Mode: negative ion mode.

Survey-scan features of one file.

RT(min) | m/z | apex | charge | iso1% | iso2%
17.67 | 102.956 | 1.2e1 | - | - | -
17.69 | 871.635 | 1.3e1 | - | - | -
17.70 | 700.488 | 1.6e1 | - | - | -
17.71 | 695.519 | 2.7e1 | - | - | -
17.72 | 139.942 | 1.4e1 | - | - | -
17.72 | 125.925 | 2.4e1 | - | - | -
17.72 | 901.633 | 1.6e1 | - | - | -
17.72 | 707.460 | 1.5e1 | - | - | -
17.73 | 293.174 | 1.5e1 | - | - | -
17.74 | 709.548 | 1.7e1 | - | - | -
17.74 | 145.922 | 1.1e1 | - | - | -
17.74 | 197.851 | 9.1e0 | - | - | -
17.75 | 214.839 | 1.6e1 | - | - | -
17.75 | 452.331 | 1.3e1 | - | - | -
17.75 | 764.552 | 1.2e1 | - | - | -
17.75 | 160.912 | 1.0e1 | - | - | -
17.76 | 481.333 | 3.1e1 | - | - | -
17.76 | 691.527 | 2.3e1 | - | - | -
17.76 | 901.683 | 1.9e1 | - | - | -
17.76 | 102.934 | 1.7e1 | - | - | -
17.77 | 120.895 | 1.4e1 | - | - | -
17.77 | 916.647 | 1.3e1 | - | - | -
17.77 | 486.273 | 1.2e1 | - | - | -
17.77 | 789.228 | 8.1e0 | - | - | -
17.77 | 667.507 | 1.6e1 | - | - | -
17.77 | 264.168 | 1.1e1 | - | - | -
17.77 | 126.928 | 7.9e0 | - | - | -
17.90 | 205.835 | 3.0e1 | - | - | -
17.91 | 122.892 | 2.9e1 | - | - | -
17.91 | 157.862 | 2.7e1 | - | - | -
17.91 | 129.871 | 2.7e1 | - | - | -
17.91 | 210.827 | 1.5e1 | - | - | -
17.91 | 850.404 | 1.4e1 | - | - | -
17.92 | 289.794 | 3.2e1 | - | - | -
17.92 | 245.801 | 2.8e1 | - | - | -
17.92 | 138.872 | 2.6e1 | - | - | -
17.92 | 666.596 | 1.9e1 | - | - | -
17.93 | 138.868 | 2.9e1 | - | - | -
17.93 | 324.758 | 2.9e1 | - | - | -
17.93 | 751.517 | 2.0e1 | - | - | -
17.93 | 371.732 | 1.4e1 | - | - | -
17.94 | 644.606 | 3.5e1 | - | - | -
17.94 | 135.902 | 3.4e1 | - | - | -
17.94 | 178.865 | 2.5e1 | - | - | -
17.94 | 748.533 | 1.8e1 | - | - | -
17.94 | 420.781 | 3.4e1 | - | - | -
17.94 | 299.812 | 2.6e1 | - | - | -
17.94 | 465.770 | 2.6e1 | - | - | -
17.94 | 523.662 | 2.5e1 | - | - | -
17.94 | 101.938 | 2.2e1 | - | - | -
17.95 | 362.777 | 2.8e1 | - | - | -
17.95 | 738.564 | 2.2e1 | - | - | -
17.95 | 421.791 | 2.1e1 | - | - | -
17.95 | 387.790 | 1.9e1 | - | - | -
17.95 | 162.930 | 1.9e1 | - | - | -
17.95 | 802.553 | 1.6e1 | - | - | -
17.95 | 132.867 | 1.3e1 | - | - | -
17.96 | 138.907 | 2.7e1 | - | - | -
17.96 | 562.677 | 2.5e1 | - | - | -
17.96 | 626.639 | 2.4e1 | - | - | -
17.97 | 182.894 | 3.1e1 | - | - | -
17.97 | 718.608 | 2.1e1 | - | - | -
17.98 | 642.630 | 3.4e1 | - | - | -
17.98 | 492.712 | 2.8e1 | - | - | -
17.98 | 180.857 | 2.7e1 | - | - | -
17.98 | 524.694 | 1.8e1 | - | - | -
17.98 | 380.791 | 1.5e1 | - | - | -
17.98 | 619.645 | 1.3e1 | - | - | -
17.99 | 706.585 | 2.3e1 | - | - | -
17.99 | 332.795 | 2.2e1 | - | - | -
17.99 | 835.550 | 1.3e1 | - | - | -
17.99 | 105.934 | 1.2e1 | - | - | -
17.99 | 755.568 | 2.5e1 | - | - | -
17.99 | 605.667 | 2.4e1 | - | - | -
18.00 | 763.570 | 1.7e1 | - | - | -
18.01 | 380.782 | 1.7e1 | - | - | -
18.01 | 470.762 | 1.3e1 | - | - | -
18.01 | 782.530 | 1.0e1 | - | - | -
18.02 | 586.700 | 1.7e1 | - | - | -
18.02 | 183.007 | 1.0e1 | - | - | -
18.03 | 554.703 | 2.6e1 | - | - | -
18.03 | 303.857 | 1.9e1 | - | - | -
18.03 | 543.696 | 1.7e1 | - | - | -
18.04 | 129.879 | 2.0e1 | - | - | -
18.05 | 421.788 | 2.3e1 | - | - | -
18.05 | 640.624 | 2.2e1 | - | - | -
18.05 | 457.761 | 1.7e1 | - | - | -
18.05 | 346.791 | 1.4e1 | - | - | -
18.05 | 495.707 | 1.4e1 | - | - | -
18.05 | 743.561 | 1.1e1 | - | - | -
18.05 | 650.636 | 2.0e1 | - | - | -
18.05 | 757.539 | 1.5e1 | - | - | -
18.06 | 364.794 | 3.2e1 | - | - | -
18.06 | 535.698 | 1.8e1 | - | - | -
18.06 | 274.860 | 1.2e1 | - | - | -
18.06 | 872.491 | 1.1e1 | - | - | -
18.07 | 703.602 | 2.1e1 | - | - | -
18.07 | 410.767 | 2.0e1 | - | - | -
18.07 | 436.728 | 2.0e1 | - | - | -
18.07 | 722.570 | 1.7e1 | - | - | -
